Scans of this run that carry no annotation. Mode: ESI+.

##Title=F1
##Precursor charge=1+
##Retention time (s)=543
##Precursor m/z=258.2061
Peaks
(81.070;10)
(83.086;8)
(93.070;4)
(95.086;7)
(97.101;6)
(107.086;7)
(121.101;7)
(163.148;22)
(173.133;8)
(180.175;23)
(181.159;10)
(198.185;4)
(226.180;100)

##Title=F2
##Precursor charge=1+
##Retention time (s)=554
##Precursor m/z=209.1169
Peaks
(83.049;15)
(84.960;16)
(85.963;4)
(93.070;3)
(97.065;8)
(102.970;5)
(107.049;6)
(107.086;5)
(109.028;12)
(111.044;26)
(117.959;6)
(121.101;4)
(125.060;17)
(135.044;7)
(135.081;3)
(135.117;4)
(143.997;5)
(145.101;6)
(149.096;5)
(153.055;29)
(163.112;13)
(165.049;3)
(165.091;3)
(174.054;2)
(181.122;25)
(191.107;25)
(193.086;3)
(209.117;100)

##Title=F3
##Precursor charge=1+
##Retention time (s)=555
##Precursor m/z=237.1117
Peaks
(83.049;5)
(111.044;21)
(125.060;7)
(153.055;21)
(163.112;5)
(165.049;7)
(181.049;7)
(181.122;11)
(191.107;17)
(193.080;7)
(209.117;100)
(237.112;11)

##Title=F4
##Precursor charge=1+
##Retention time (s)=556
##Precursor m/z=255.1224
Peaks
(111.044;8)
(153.055;12)
(181.122;5)
(191.107;7)
(209.117;100)
(237.112;28)

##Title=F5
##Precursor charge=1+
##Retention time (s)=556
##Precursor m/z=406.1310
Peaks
(265.053;13)
(281.047;34)
(309.041;38)
(327.053;53)
(337.110;19)
(365.105;35)
(383.115;100)
(406.131;10)

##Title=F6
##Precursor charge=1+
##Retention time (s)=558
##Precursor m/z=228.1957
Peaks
(79.054;5)
(81.070;43)
(83.086;40)
(85.065;6)
(91.054;6)
(93.070;13)
(95.085;100)
(97.065;9)
(97.101;29)
(105.070;7)
(107.085;8)
(109.101;67)
(111.080;12)
(111.117;5)
(119.085;18)
(121.101;5)
(123.080;5)
(123.117;9)
(133.101;23)
(135.117;6)
(137.096;10)
(147.117;13)
(149.132;9)
(151.148;12)
(175.148;74)
(193.159;32)
(211.169;10)
(228.196;13)

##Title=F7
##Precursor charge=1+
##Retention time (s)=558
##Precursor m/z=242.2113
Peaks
(81.070;14)
(83.086;8)
(91.054;3)
(93.070;8)
(95.086;25)
(97.065;3)
(97.101;4)
(105.070;3)
(107.085;5)
(109.101;14)
(111.080;3)
(119.086;6)
(121.101;2)
(131.974;3)
(133.101;9)
(147.116;5)
(149.132;3)
(150.099;4)
(159.969;3)
(175.148;11)
(177.980;3)
(192.175;3)
(193.159;5)
(196.104;4)
(210.185;30)
(224.100;2)
(225.185;10)
(242.212;100)

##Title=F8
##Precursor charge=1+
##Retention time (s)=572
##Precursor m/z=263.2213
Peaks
(89.060;100)
(107.070;6)
(133.086;18)
(151.097;23)

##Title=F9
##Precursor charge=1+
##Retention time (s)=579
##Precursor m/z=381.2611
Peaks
(129.048;4)
(145.043;5)
(171.063;27)
(173.078;4)
(363.319;2)
(381.262;100)

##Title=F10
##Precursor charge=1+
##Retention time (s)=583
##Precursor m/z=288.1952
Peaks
(94.065;7)
(106.065;4)
(125.096;74)
(146.096;47)
(162.128;18)
(164.107;30)
(172.112;12)
(200.143;100)
(218.154;67)
(232.170;22)
(288.195;32)

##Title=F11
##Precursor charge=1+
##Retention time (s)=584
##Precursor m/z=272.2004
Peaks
(158.096;1)
(172.112;1)
(174.128;23)
(199.136;14)
(200.143;2)
(214.159;33)
(215.167;7)
(272.201;100)

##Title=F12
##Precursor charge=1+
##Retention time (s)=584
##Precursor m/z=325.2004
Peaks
(107.049;4)
(127.075;5)
(163.112;6)
(181.122;6)
(191.106;6)
(209.117;100)
(223.133;5)
(237.112;70)
(247.169;6)
(251.128;5)
(265.180;22)
(269.138;16)
(279.195;18)
(293.175;10)
(307.190;39)
(325.204;16)

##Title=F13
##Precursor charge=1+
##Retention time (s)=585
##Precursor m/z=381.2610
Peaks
(113.017;2)
(129.048;40)
(131.027;5)
(145.043;56)
(147.022;2)
(171.063;8)
(347.288;7)
(363.319;23)
(365.298;11)
(381.261;100)

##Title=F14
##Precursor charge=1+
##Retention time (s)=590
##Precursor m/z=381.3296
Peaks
(113.016;1)
(129.048;16)
(131.027;2)
(145.043;19)
(147.022;1)
(347.289;3)
(363.319;7)
(365.299;4)
(381.330;100)

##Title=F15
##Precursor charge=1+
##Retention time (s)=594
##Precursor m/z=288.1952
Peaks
(104.049;5)
(125.096;9)
(149.133;5)
(167.143;100)
(185.154;10)
(200.143;14)
(214.159;8)
(218.154;5)
(242.190;43)
(260.201;22)

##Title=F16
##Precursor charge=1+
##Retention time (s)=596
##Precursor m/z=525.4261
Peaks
(171.014;10)
(271.129;10)
(439.317;9)
(507.416;92)
(509.396;14)
(525.426;100)

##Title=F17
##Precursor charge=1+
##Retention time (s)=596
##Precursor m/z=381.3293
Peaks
(95.016;1)
(113.016;1)
(129.048;15)
(131.027;3)
(145.043;17)
(147.022;1)
(347.288;2)
(363.320;7)
(365.298;4)
(381.330;100)

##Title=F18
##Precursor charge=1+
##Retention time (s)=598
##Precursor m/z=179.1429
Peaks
(81.070;11)
(85.065;7)
(91.054;2)
(93.070;3)
(95.049;8)
(95.085;5)
(105.070;6)
(107.085;11)
(109.065;11)
(109.101;29)
(119.085;8)
(121.101;34)
(123.081;6)
(128.951;6)
(133.101;6)
(135.116;4)
(137.096;3)
(137.132;4)
(146.962;5)
(155.975;4)
(161.133;34)
(179.143;100)

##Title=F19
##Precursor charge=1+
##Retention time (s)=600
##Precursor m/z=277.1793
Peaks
(89.060;8)
(147.044;83)
(165.055;100)
(203.107;21)
(221.117;46)
(259.169;5)

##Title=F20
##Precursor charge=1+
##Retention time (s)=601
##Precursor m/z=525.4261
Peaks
(171.014;9)
(271.129;11)
(439.317;9)
(507.416;99)
(509.395;16)
(525.426;100)

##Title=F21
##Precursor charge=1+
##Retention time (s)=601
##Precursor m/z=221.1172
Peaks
(147.044;100)
(165.055;56)
(175.075;4)
(203.106;17)
(221.116;6)

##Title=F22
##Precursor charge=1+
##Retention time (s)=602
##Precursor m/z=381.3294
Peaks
(95.016;1)
(113.017;1)
(129.048;15)
(131.027;3)
(145.043;17)
(147.022;1)
(345.273;1)
(347.287;3)
(363.319;7)
(365.299;3)
(381.330;100)

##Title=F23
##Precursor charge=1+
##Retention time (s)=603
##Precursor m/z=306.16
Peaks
(171.104;5)
(172.112;11)
(198.128;15)
(208.089;4)
(212.143;36)
(213.152;7)
(233.097;5)
(248.120;25)
(255.162;50)
(270.185;100)
(306.161;98)

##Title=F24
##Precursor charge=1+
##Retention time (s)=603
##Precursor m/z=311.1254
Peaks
(121.101;4)
(142.939;84)
(209.117;13)
(237.112;10)
(275.201;8)
(293.211;4)
(311.126;100)

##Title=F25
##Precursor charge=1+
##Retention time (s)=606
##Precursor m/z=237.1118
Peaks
(83.049;5)
(111.044;19)
(121.101;5)
(125.060;5)
(135.044;5)
(153.055;23)
(163.112;6)
(181.049;12)
(181.122;11)
(191.107;20)
(209.117;100)
(219.101;5)
(237.111;14)

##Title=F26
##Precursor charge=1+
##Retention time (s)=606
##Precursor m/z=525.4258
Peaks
(171.014;10)
(271.129;10)
(439.318;9)
(507.416;96)
(509.396;14)
(525.427;100)

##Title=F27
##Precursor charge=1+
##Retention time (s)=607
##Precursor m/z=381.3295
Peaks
(95.016;1)
(113.016;1)
(129.048;15)
(131.027;2)
(145.043;17)
(147.022;1)
(347.288;3)
(363.319;7)
(365.299;4)
(381.330;100)

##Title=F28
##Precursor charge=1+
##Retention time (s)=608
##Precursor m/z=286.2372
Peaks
(128.107;44)
(156.102;100)
(174.113;15)
(286.237;6)

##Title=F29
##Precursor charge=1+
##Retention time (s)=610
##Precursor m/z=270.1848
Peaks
(93.070;1)
(94.065;1)
(105.070;1)
(106.065;1)
(107.086;5)
(119.085;1)
(121.065;2)
(121.101;3)
(131.086;1)
(133.101;1)
(134.096;4)
(135.080;7)
(135.117;19)
(144.080;1)
(144.093;1)
(148.112;2)
(149.132;4)
(159.117;11)
(172.075;1)
(174.091;1)
(177.128;8)
(186.128;2)
(196.112;2)
(214.123;17)
(252.175;3)
(270.185;100)

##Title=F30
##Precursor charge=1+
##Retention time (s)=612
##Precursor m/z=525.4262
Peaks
(171.014;10)
(271.129;10)
(439.317;9)
(507.416;93)
(509.396;15)
(525.427;100)

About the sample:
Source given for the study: environmental samples
Mass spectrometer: Q Exactive
Study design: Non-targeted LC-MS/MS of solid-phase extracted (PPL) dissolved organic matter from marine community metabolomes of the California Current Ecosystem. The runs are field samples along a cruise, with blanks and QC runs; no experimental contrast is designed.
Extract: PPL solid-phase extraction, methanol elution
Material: seawater dissolved organic matter
Method: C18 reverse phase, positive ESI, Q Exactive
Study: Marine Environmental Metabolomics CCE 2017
